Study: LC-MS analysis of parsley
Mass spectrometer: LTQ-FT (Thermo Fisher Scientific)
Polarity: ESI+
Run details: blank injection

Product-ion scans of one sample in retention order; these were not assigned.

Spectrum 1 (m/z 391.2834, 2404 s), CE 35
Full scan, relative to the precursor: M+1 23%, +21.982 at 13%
148.9754 999
150.0753 295
280.0905 247
375.2563 233
357.6923 126
374.3975 106
347.2008 103
350.6598 93
373.7886 90
250.9793 87
311.1223 75
168.2033 67
346.3921 58
349.1387 58

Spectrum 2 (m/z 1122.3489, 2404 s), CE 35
990.2017 999
890.0796 415
878.1451 357
991.2554 309
1024.5630 131
790.0685 117
778.2583 102
678.1422 94
686.7408 55
746.4434 53
1080.0824 40
451.8572 38
767.3303 38
1008.1605 38

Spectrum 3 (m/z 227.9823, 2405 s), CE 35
186.9583 999
210.0760 26

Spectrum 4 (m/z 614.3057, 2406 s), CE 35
576.9762 999
596.1755 669
570.7552 646
586.9667 504
591.2128 437
551.4781 307
507.4611 281
462.8689 198
227.1822 188
567.9183 187
595.4060 187
583.9185 158
548.4290 151
314.1666 148

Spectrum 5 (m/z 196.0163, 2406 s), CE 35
138.0035 999
154.8465 631
139.0741 145
133.0700 95
151.9557 89
178.0428 87
151.0329 65
176.9793 53
167.9019 33
109.9850 30
169.9987 27
89.0491 23

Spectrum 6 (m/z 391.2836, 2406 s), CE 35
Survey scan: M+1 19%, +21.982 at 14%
149.0001 999
150.0424 356
374.2154 275
333.7243 198
261.2973 161
166.9578 158
350.9597 131
280.1155 129
279.1533 123
368.8442 101
375.2934 90
329.0881 80
347.1066 70
304.0166 69

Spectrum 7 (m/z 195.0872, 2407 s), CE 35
137.9580 999
177.0831 125
89.0274 117
133.0182 104
151.1021 87
153.9250 42
163.0401 31
148.8201 21

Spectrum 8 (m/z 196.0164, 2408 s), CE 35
138.0438 999
154.9498 645
139.0448 134
151.9014 70
177.1374 67
133.0146 66
89.0358 58
178.0941 43
151.1192 41
110.0178 30
106.9824 20
111.1509 20

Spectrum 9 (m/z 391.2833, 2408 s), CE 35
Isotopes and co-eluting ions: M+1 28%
149.0201 999
150.0461 677
280.0888 420
374.1568 348
167.8288 265
166.9923 237
371.3913 224
375.1770 201
279.0656 183
351.0245 152
347.4209 120
175.0164 64
182.8400 63
327.8184 52

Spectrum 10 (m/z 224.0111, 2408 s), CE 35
182.9688 999
207.0991 196
153.0248 147
205.0368 74
200.8599 71
152.0479 67
206.1544 57
196.2134 35
181.0549 30
179.9421 30
211.8648 28
139.0557 22

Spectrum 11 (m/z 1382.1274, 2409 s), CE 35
1363.7533 999

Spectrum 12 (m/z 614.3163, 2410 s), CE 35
595.8195 999
586.7737 789
572.8799 625
578.2723 448
585.3934 383
596.4517 264
601.4748 253
567.9227 213
401.6974 151
590.7195 147
521.8348 146
527.8503 122
579.2831 119
534.7737 106

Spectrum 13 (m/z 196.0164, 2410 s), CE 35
138.0172 999
155.0176 734
139.0972 183
178.0754 87
152.0681 76
184.1547 70
177.0252 54
89.0313 53
133.0015 46
151.1256 37
173.0075 26
112.9754 24

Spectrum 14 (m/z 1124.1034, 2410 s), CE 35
992.4340 999
1109.1864 878
1105.8582 829
1036.8613 525
779.3153 438
1055.4426 364
993.3151 351
781.1428 250
879.4036 213
1088.6290 162
891.1693 114

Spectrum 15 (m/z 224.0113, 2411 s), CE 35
182.9395 999
207.2072 196
152.1619 110
153.1430 76
208.1676 74
200.7756 58
195.0487 40
196.0345 33
214.7903 30
94.9266 25
205.1209 21

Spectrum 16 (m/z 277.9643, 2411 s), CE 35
235.1808 999
237.0402 654
259.1241 179
254.8035 164
259.9646 142
231.1020 129
214.8839 63
261.0838 59
232.2728 42
222.1204 35
261.9069 31
206.0000 31
249.8741 26

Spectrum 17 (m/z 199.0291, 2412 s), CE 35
157.9519 999
97.0175 161
83.0585 132
107.0432 111
111.0374 99
121.0678 97
69.0580 91
81.0848 89
95.0257 84
93.0340 75
181.1171 56
125.1416 53
114.0510 49
128.1675 42

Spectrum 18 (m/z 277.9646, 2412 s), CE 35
235.1899 999
237.0913 724
260.1505 272
259.2316 169
251.0110 49
172.0484 47
231.1701 40
181.0633 35
232.9945 34
220.9378 33
193.9547 28
217.1273 28
219.2361 27
163.0484 26

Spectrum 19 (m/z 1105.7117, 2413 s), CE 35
1052.0294 999
981.6592 517
1087.6731 253
1033.7673 229

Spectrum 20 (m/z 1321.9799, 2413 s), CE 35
1090.1420 999
1190.1934 999
1321.9719 574
990.1479 558
978.2887 301
878.1195 256
1078.1289 239
866.3778 164
1070.3650 119
1191.1439 96
666.2374 88
1091.4773 72
574.9290 64
540.1014 61

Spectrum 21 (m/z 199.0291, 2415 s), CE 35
157.9661 999
97.0461 172
82.9916 137
120.9951 106
111.0266 101
106.9221 97
95.0500 88
81.0801 86
93.0541 82
100.0702 66
68.9496 65
181.1377 57
114.0502 53
125.0704 47

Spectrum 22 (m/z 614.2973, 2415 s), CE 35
595.7552 999
598.2395 612
573.1764 538
572.0563 375
415.3442 341
590.8048 337
575.0544 328
448.9030 293
606.3918 280
553.4413 250
509.2835 228
567.7169 191
555.2189 144
430.2894 106

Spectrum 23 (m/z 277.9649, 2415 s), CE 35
235.1853 999
260.0009 126
231.1988 60
95.0411 43
174.9536 37
259.1410 35
200.8981 27
224.2328 21
111.0637 21
219.9442 20

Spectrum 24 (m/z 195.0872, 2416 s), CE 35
138.0131 999
89.0503 166
177.0179 161
133.0503 143
151.0201 99
135.0367 36
167.0609 35
153.9922 31
110.0343 31
107.0728 21

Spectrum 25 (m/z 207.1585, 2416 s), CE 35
151.0732 999
133.0565 506
145.0107 290
89.0066 201
189.0965 143
165.9184 57
179.0273 29
191.1767 26
147.0174 21

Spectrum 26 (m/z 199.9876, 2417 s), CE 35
158.9372 999

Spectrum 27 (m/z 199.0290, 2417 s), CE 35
157.9044 999
83.0423 239
96.9321 228
110.8974 131
107.0134 121
80.9489 116
95.0889 112
120.9989 104
92.9698 101
69.0435 100
100.0952 81
86.0030 80
128.0580 63
113.9421 58

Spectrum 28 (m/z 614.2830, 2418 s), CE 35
596.6183 999
359.3803 994
608.0387 884
595.8826 559
572.6159 422
583.3991 397
499.4605 339
507.1134 335
578.0486 332
550.7142 308
352.9826 291
409.2993 283
568.2885 265
531.7427 193

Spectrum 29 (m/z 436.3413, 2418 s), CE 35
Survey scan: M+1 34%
391.0397 999
417.9456 150
419.2248 99
260.3062 35
394.8222 28
311.1243 26
413.8122 23
422.0358 23
148.9855 21
237.1067 20

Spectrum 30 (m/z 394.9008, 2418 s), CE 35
377.1885 999
353.7506 730
386.6756 486
377.9097 394
293.0390 358
310.8479 351
350.4260 345
275.0735 314
281.1387 282
282.2735 278
221.2365 258
339.1924 238
336.0176 202
354.3535 190

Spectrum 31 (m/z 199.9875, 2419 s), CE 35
158.8815 999

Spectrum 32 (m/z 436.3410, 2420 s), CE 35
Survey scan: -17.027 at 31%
390.9516 999
418.8088 91
417.7892 86
394.8986 43
392.9422 37
278.9516 28
391.6786 25
267.9871 24
149.0848 24

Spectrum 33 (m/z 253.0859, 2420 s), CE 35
235.0665 999
151.0644 737
176.9202 349
225.1329 291
212.1210 288
195.1004 238
197.1792 199
207.0179 111
175.0571 107
231.9102 104
211.2334 103
251.2286 91
155.0775 86
182.8980 81

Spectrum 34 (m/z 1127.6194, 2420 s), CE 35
1127.2002 999

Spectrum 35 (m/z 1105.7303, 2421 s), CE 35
1074.5344 999
1088.0122 479
1063.1259 292
1061.4823 142

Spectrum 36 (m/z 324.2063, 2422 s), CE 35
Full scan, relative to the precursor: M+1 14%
268.1505 999
212.1004 37

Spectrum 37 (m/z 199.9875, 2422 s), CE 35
158.8279 999

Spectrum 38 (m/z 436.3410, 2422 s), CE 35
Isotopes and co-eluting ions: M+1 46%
390.9806 999
417.8575 141
418.8903 86
149.0750 77
394.7229 52
348.2527 42
210.7779 35
408.7421 34
391.9997 34
278.2722 24
406.6769 21

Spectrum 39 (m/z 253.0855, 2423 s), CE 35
234.9717 999
150.9964 971
225.2752 374
212.1578 301
175.1223 269
207.2333 225
195.1309 205
179.0273 166
197.1800 145
177.0481 132
231.8976 132
208.2504 78
229.8104 76
236.9541 72

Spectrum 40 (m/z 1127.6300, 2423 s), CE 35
1059.5577 999
1109.0305 723
1109.8615 617

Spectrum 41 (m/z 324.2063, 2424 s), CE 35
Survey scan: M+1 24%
268.1817 999
212.1199 30

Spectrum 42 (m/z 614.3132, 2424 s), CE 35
568.2346 999
595.8802 807
572.8996 558
597.2110 523
556.9921 414
499.9440 303
599.9221 301
418.9265 262
540.3162 223
435.1081 215
577.0845 208
448.4492 201
589.9420 200
545.8340 191

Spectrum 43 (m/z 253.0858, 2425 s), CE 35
235.1646 999
150.9943 705
197.0507 319
212.1105 312
225.2015 280
211.1355 226
176.8567 180
174.9877 139
121.1444 91
195.0804 88
209.9790 86
236.9728 82
238.1340 75
156.8238 68

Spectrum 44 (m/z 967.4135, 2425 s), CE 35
948.9456 999
950.7146 492
822.3619 442
897.2608 365
930.8137 335
939.7263 294
874.3132 277
860.9393 251
920.9579 217
953.5110 122
946.1147 100
923.6714 84

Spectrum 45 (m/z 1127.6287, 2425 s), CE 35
786.7454 999
1057.6459 466
1082.1160 377

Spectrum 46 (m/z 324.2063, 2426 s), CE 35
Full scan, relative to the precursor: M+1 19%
268.1639 999
212.0477 30

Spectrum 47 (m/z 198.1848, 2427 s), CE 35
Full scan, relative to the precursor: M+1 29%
97.0024 999
83.0024 909
157.0077 777
69.0244 589
121.0455 575
107.0378 540
95.1065 517
80.9713 473
124.8795 469
93.0327 381
180.1331 371
111.0016 367
100.0996 315
128.1010 293

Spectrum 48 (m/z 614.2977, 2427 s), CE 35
595.1775 999
596.6694 936
587.4755 928
513.1472 687
600.1724 549
579.3508 499
526.4501 485
597.2725 484
522.7557 370
541.4368 307
497.3817 303
545.5751 295
606.4008 283
511.2274 253

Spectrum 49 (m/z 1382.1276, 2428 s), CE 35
1307.2501 999

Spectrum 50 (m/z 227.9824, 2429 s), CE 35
186.8746 999

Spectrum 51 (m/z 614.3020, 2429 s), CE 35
596.1658 999
421.1128 511
572.8149 226
567.9857 218
516.3001 131
502.8745 112
573.5222 84
525.0778 74
283.2103 60
330.9985 45
298.9221 42
587.7149 38
597.1088 32
578.7371 31

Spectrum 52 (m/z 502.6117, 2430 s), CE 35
485.2865 999
484.5414 962
423.4956 930
409.0141 786
464.3700 772
414.1753 607
446.9146 545
176.8412 433
404.4102 408
372.0945 372
478.8227 362
439.5330 302
481.6971 300
380.8343 298

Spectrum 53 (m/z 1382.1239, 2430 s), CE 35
1345.8752 999
1317.8082 835

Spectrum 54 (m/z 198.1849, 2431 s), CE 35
97.0492 999
157.0750 512
121.0585 505
107.0443 500
81.0295 474
92.9980 458
69.0807 424
95.0634 374
111.1049 340
128.1127 302
99.9885 267
180.0412 259
114.0731 246
86.0512 215

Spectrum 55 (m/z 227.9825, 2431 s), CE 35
186.9230 999
210.1820 25

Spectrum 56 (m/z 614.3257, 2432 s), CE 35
595.9166 999
567.8832 414
572.9011 290
530.0035 258
568.9796 181
596.8405 176
371.2260 153
570.3006 153
499.9086 145
598.4171 123
578.0588 121
544.6528 118
320.8499 115
451.8859 115

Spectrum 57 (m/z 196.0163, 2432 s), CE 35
137.9930 999
154.9443 701
139.1241 191
133.0675 79
89.0128 73
152.0361 70
177.1557 57
151.0952 52
178.1140 44
175.2058 28
134.1064 27
110.1136 25
95.0735 23
140.0361 21

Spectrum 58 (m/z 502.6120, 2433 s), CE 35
483.9643 999
490.0806 429
485.4334 321
484.7720 282
428.2486 213
390.1754 158
366.1556 142
414.4928 138
430.2350 117
359.2722 116
457.3198 110
460.8777 78
466.1902 77
467.0777 76

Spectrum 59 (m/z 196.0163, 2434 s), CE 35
138.0059 999
154.9854 744
138.9943 166
177.0647 70
184.1700 70
89.1118 64
178.0604 60
172.8405 39
152.0008 32
168.0753 30
179.0720 28
163.0727 27
110.0322 25
169.9179 24

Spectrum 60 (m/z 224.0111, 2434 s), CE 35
182.9293 999
207.0353 245
206.1983 105
200.9764 102
207.9938 77
152.1093 61
166.9827 41
153.0556 37
205.1209 30
164.9413 30
195.1859 26
180.0370 26
149.9723 25
194.1654 23

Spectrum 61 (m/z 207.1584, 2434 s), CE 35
151.0777 999
133.0896 554
88.9377 281
145.0833 259
189.1499 143
165.9744 73
160.9875 36
179.0684 30
119.0750 29
123.1170 27
163.1220 21

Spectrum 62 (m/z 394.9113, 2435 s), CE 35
377.3391 999
376.3034 739
374.3836 306
368.7503 254
239.2469 233
331.1443 220
324.8033 178
337.0141 166
209.1769 135
369.7157 132
339.2695 129
335.7227 120
353.1206 111
359.9870 107

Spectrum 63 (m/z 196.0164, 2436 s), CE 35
138.0206 999
154.9295 617
139.0989 140
151.8506 73
150.8052 71
133.0470 53
177.9902 39
110.0930 27
89.0037 27
177.0932 25
163.1243 22

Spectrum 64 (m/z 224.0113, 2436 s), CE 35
182.9569 999
207.1189 208
152.9498 110
205.1200 78
200.8187 47
209.8569 40
165.0349 36
208.1158 32
195.9564 30
177.1689 27
206.1243 26

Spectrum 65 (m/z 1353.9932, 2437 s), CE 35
1255.8903 999
1292.4807 853
1335.8623 593

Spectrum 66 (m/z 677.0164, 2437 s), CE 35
667.4721 999
641.0287 817
637.8950 552
653.6088 440
616.5108 368
630.6774 365
654.9999 312
635.6396 226
378.2084 200
661.9094 152
549.0776 142
659.8878 118
581.0344 111
613.4031 107

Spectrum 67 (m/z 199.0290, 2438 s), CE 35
157.9136 999
82.9725 180
96.9606 162
106.9407 118
111.0104 94
81.0587 89
92.9820 89
99.9501 83
69.0517 79
121.1099 77
95.1140 77
71.9879 54
113.9817 54
128.1710 53

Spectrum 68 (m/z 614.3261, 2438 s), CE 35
568.2664 999
596.3146 637
356.2896 222
595.7078 203
577.2367 166
538.7949 164
604.2404 149
540.6240 142
451.8428 138
578.9839 104
569.3546 103
504.8616 98
542.7576 85
275.1277 76

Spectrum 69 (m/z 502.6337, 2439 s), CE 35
475.8777 999
483.8468 810
493.3693 659
485.0952 414
474.8066 314
444.8623 297
390.9449 270
427.9649 248
439.1268 178
460.8393 145
426.3162 137
486.9924 133
278.2947 111
296.0284 86

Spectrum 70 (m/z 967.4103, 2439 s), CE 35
930.8090 999
920.6078 650
842.1285 646
767.7808 542
890.9662 470
745.3849 407
922.9960 381
949.6736 204
940.0402 200
929.6168 96
946.6362 87

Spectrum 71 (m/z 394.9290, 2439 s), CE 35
377.1758 999
362.8265 272
350.8354 272
376.2267 249
354.0558 219
323.3265 152
367.9078 141
380.9449 134
353.2980 129
305.2282 128
368.7857 111
239.2768 102
297.2460 92
270.0292 87

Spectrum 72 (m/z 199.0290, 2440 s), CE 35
157.9522 999
96.9431 222
83.0975 191
106.9593 113
80.9718 106
93.0467 103
111.0128 97
68.9458 86
95.0591 82
100.0151 66
128.1286 55
114.0938 51
181.0503 51
125.0942 46

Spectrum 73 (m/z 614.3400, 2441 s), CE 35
595.8449 999
592.3047 744
558.0660 673
535.5988 647
558.7383 352
614.3344 350
600.4871 343
356.6790 340
604.7446 277
569.7880 272
568.4554 246
596.7741 235
517.8688 215
486.4744 211

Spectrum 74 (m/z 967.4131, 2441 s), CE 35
906.8547 999
939.8002 727
855.8575 609
885.1420 276
894.2391 197
899.9722 102

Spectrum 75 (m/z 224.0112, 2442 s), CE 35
182.9215 999
207.0694 280
200.7976 160
208.1144 127
153.0841 58
205.1167 57
152.1158 52
165.1131 45
196.2040 41
149.0558 32
206.1095 28
179.1238 24
121.0869 22

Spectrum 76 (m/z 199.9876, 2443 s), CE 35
158.8923 999

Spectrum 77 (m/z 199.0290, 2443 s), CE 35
157.8927 999
96.9810 184
83.1135 153
68.9390 101
121.0381 96
95.0292 93
107.0060 93
111.0415 91
93.0671 85
81.0367 83
181.2126 63
114.0086 63
128.1304 55
100.0161 54

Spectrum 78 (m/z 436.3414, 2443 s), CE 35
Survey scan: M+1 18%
390.9555 999
418.0531 95
419.1801 92
148.9582 79
394.8396 60
290.1512 30
279.0754 25
412.7104 22
391.9435 21

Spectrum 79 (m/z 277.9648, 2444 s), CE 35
235.1753 999
236.9797 733
260.1231 302
236.1891 213
259.1766 123
231.2526 83
249.0732 58
269.2672 53
231.9223 52
203.2557 50
201.1159 40
251.1298 33
95.0844 31
215.1236 30

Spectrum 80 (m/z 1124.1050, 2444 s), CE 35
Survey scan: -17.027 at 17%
1116.8799 999
881.3601 563
931.7498 361
878.9408 295
1105.6179 290
1106.4814 107
1061.4142 70

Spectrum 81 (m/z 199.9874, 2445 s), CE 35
158.8828 999

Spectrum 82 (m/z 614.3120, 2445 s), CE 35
567.9398 999
591.1416 917
594.2211 869
595.8465 866
518.2302 767
596.7547 592
577.6050 529
597.4562 443
585.7686 403
586.8863 356
501.0927 234
570.0397 193
358.1042 178
551.8488 125

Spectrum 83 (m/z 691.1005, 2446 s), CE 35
672.9654 999
667.3776 573
655.1686 457
630.3508 397
655.9426 349
672.1551 330
671.4121 231
595.0374 190
626.5753 154
677.0536 150
646.0440 149
662.5174 146
649.6509 101
661.8590 93

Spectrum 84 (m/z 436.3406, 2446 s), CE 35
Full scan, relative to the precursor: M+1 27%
391.0178 999
392.0891 39
426.7449 38
395.0267 37
393.0044 33
419.4942 27
401.2883 26
407.2403 23

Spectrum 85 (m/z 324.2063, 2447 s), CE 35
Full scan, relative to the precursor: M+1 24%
268.1837 999
212.1096 34

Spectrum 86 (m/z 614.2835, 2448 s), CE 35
595.6329 999
585.3864 519
597.0115 314
599.1536 297
520.6481 291
560.1323 290
552.0725 214
596.2824 204
584.0491 201
569.5679 166
577.8094 149
425.0890 132
570.6494 109
457.8166 88

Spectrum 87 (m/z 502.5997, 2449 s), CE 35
485.2844 999
456.1485 722
456.9992 577
460.8701 511
459.4142 453
395.4536 342
479.2426 267
462.1060 195
494.3153 189
349.0432 139
475.1612 134
483.1975 97
344.0946 93
396.9700 77

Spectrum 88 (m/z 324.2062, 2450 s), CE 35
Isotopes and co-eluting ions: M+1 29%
268.1620 999
212.1234 34

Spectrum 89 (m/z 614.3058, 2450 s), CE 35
552.4240 999
592.3902 603
570.5214 560
595.9448 485
496.8870 248
479.0045 228
555.0543 211
596.6757 167
589.5643 134
605.8051 105
486.8615 81
588.8254 61
393.1887 56

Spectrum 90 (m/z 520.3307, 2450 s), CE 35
503.2746 999
264.9511 25

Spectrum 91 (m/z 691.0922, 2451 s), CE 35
620.8869 999
645.1857 912
674.9337 879
436.1575 876
672.8898 872
654.4688 865
680.8564 396
555.0915 350
606.0370 251
655.9841 244
665.5394 182
634.8750 182
626.0569 171
600.9655 170
